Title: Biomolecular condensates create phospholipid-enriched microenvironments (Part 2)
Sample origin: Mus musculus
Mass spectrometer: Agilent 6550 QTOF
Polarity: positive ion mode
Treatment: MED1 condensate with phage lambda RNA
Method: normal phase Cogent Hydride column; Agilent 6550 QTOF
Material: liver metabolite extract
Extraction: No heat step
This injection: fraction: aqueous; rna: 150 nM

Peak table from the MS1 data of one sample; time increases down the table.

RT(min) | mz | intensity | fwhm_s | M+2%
1.15 | 320.2 | 1.3e4 | 39 | -
1.15 | 188.1 | 1.1e4 | 42 | -
1.15 | 135.1 | 1.1e4 | 6 | -
1.15 | 101.1 | 9.9e3 | 38 | -
1.15 | 261.2 | 8.2e3 | 10 | -
1.17 | 95.1 | 3.1e4 | 42 | -
1.17 | 402.3 | 3.0e4 | 38 | -
1.17 | 185.1 | 2.4e4 | 42 | -
1.17 | 398.4 | 2.3e4 | 43 | -
1.17 | 265.2 | 2.1e4 | 20 | -
1.17 | 300.3 | 1.7e4 | 24 | -
1.17 | 125.1 | 1.4e4 | 43 | -
1.17 | 358.3 | 1.3e4 | 23 | -
1.17 | 454.4 | 1.2e4 | 12 | -
1.17 | 155.1 | 1.1e4 | 41 | -
1.17 | 247.2 | 1.0e4 | 32 | -
1.17 | 418.3 | 1.0e4 | 15 | -
1.17 | 207.2 | 8.8e3 | 11 | -
1.19 | 302.2 | 3.4e4 | 35 | -
1.19 | 167.1 | 3.4e4 | 44 | -
1.19 | 370.3 | 3.3e4 | 43 | -
1.19 | 416.2 | 3.0e4 | 42 | -
1.19 | 383.3 | 3.0e4 | 43 | -
1.19 | 197.1 | 2.9e4 | 42 | -
1.19 | 97.1 | 2.8e4 | 42 | -
1.19 | 202.1 | 2.6e4 | 11 | -
1.19 | 295.2 | 2.4e4 | 40 | -
1.19 | 281.2 | 2.4e4 | 33 | -
1.19 | 153.1 | 2.2e4 | 17 | -
1.19 | 425.4 | 2.1e4 | 41 | -
1.19 | 255.2 | 2.0e4 | 42 | -
1.19 | 139.1 | 2.0e4 | 42 | -
1.19 | 165.1 | 1.9e4 | 44 | -
1.19 | 337.3 | 1.8e4 | 35 | -
1.19 | 334.2 | 1.5e4 | 27 | -
1.19 | 274.2 | 1.4e4 | 41 | -
1.19 | 253.1 | 1.4e4 | 43 | -
1.19 | 390.3 | 1.3e4 | 41 | -
1.19 | 177.1 | 1.1e4 | 40 | -
1.19 | 400.4 | 1.0e4 | 21 | -
1.19 | 382.4 | 8.3e3 | 15 | -
1.20 | 230.2 | 3.1e4 | 40 | -
1.20 | 244.2 | 3.1e4 | 41 | -
1.20 | 215.1 | 3.0e4 | 42 | -
1.20 | 111.0 | 2.6e4 | 42 | -
1.20 | 267.2 | 2.5e4 | 43 | -
1.20 | 199.1 | 2.3e4 | 42 | -
1.20 | 304.2 | 2.2e4 | 28 | -
1.20 | 413.4 | 2.1e4 | 10 | -
1.20 | 309.2 | 1.9e4 | 41 | -
1.20 | 193.1 | 1.7e4 | 42 | -
1.20 | 218.1 | 1.5e4 | 40 | -
1.20 | 454.4 | 1.4e4 | 23 | -
1.20 | 275.2 | 1.3e4 | 40 | -
1.20 | 142.1 | 1.2e4 | 43 | -
1.20 | 292.2 | 1.1e4 | 23 | -
1.20 | 147.1 | 1.0e4 | 41 | -
1.20 | 163.1 | 9.8e3 | 17 | -
1.20 | 510.5 | 8.9e3 | 20 | -
1.20 | 161.1 | 8.7e3 | 16 | -
1.20 | 537.5 | 8.1e3 | 9 | -
1.22 | 253.2 | 3.3e4 | 43 | -
1.22 | 273.2 | 3.2e4 | 41 | -
1.22 | 239.2 | 3.2e4 | 41 | -
1.22 | 288.2 | 3.1e4 | 41 | -
1.22 | 225.2 | 3.0e4 | 42 | -
1.22 | 216.2 | 2.9e4 | 23 | -
1.22 | 232.2 | 2.9e4 | 42 | -
1.22 | 397.4 | 2.8e4 | 43 | -
1.22 | 385.3 | 2.8e4 | 12 | -
1.22 | 367.3 | 2.7e4 | 42 | -
1.22 | 169.1 | 2.7e4 | 42 | -
1.22 | 109.1 | 2.6e4 | 42 | -
1.22 | 411.4 | 2.4e4 | 42 | -
1.22 | 399.3 | 2.3e4 | 9 | -
1.22 | 419.3 | 2.2e4 | 44 | -
1.22 | 367.4 | 2.2e4 | 25 | -
1.22 | 281.2 | 2.1e4 | 15 | -
1.22 | 213.1 | 2.1e4 | 42 | -
1.22 | 265.2 | 2.1e4 | 5 | -
1.22 | 395.4 | 2.0e4 | 19 | -
1.22 | 439.4 | 2.0e4 | 42 | -
1.22 | 316.1 | 1.9e4 | 16 | -
1.22 | 279.2 | 1.8e4 | 38 | -
1.22 | 155.1 | 1.8e4 | 28 | -
1.22 | 453.4 | 1.7e4 | 33 | -
1.22 | 467.4 | 1.7e4 | 9 | -
1.22 | 312.3 | 1.7e4 | 44 | -
1.22 | 139.1 | 1.6e4 | 39 | -
1.22 | 335.2 | 1.6e4 | 28 | -
1.22 | 171.1 | 1.6e4 | 43 | -
1.22 | 442.4 | 1.5e4 | 25 | -
1.22 | 362.3 | 1.5e4 | 17 | -
1.22 | 141.1 | 1.5e4 | 42 | -
1.22 | 258.2 | 1.4e4 | 42 | -
1.22 | 383.0 | 1.4e4 | 12 | -
1.22 | 290.2 | 1.4e4 | 41 | -
1.22 | 409.4 | 1.3e4 | 44 | -
1.22 | 816.4 | 1.3e4 | 6 | -
1.22 | 495.5 | 1.3e4 | 44 | -
